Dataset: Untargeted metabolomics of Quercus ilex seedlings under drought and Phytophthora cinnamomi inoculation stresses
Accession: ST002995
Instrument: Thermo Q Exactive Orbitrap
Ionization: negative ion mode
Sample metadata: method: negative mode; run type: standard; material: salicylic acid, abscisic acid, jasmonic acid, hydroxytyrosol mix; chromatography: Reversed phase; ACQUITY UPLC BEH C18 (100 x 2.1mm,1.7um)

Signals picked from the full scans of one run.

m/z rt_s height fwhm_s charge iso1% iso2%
230.944 52 1.6e5 5 - - -
263.872 52 1.4e5 5 - - -
309.901 52 9.8e4 7 - - -
175.061 52 9.8e4 27 - - -
433.815 52 9.7e4 20 - - -
255.890 52 9.5e4 3 - - -
103.920 52 8.6e4 150 - - -
305.908 52 8.3e4 3 - - -
211.900 52 8.1e4 7 - - -
160.976 52 7.9e4 25 - - -
113.556 53 4.2e5 5 - - -
239.939 53 2.5e5 6 - - -
338.856 53 9.2e4 3 - - -
238.981 53 9.0e4 4 - - -
118.927 54 5.6e5 16 - - -
117.019 54 4.0e5 227 - - -
141.019 54 2.9e5 468 - - -
164.948 54 2.6e5 45 - - -
98.956 54 2.4e5 72 - - -
112.819 54 1.7e5 11 - - -
268.878 54 8.5e4 83 - - -
376.832 54 8.4e4 9 - - -
75.009 55 6.5e5 7 - - -
133.050 55 2.0e5 83 - - -
456.846 55 1.4e5 47 - - -
215.005 55 1.1e5 7 - - -
137.892 55 8.8e4 13 - - -
134.943 55 1.6e5 20 - - -
194.956 55 8.0e4 68 - - -
262.912 55 7.7e4 30 - - -
389.851 56 3.7e5 115 - - -
99.009 56 2.0e5 141 - - -
116.933 56 1.5e5 15 - - -
218.933 56 1.3e5 88 - - -
114.952 56 1.1e5 43 - - -
289.879 56 1.0e5 110 - - -
273.864 57 1.7e5 68 - - -
365.828 57 1.5e5 118 - - -
132.900 57 1.4e5 24 - - -
283.007 57 1.2e5 20 - - -
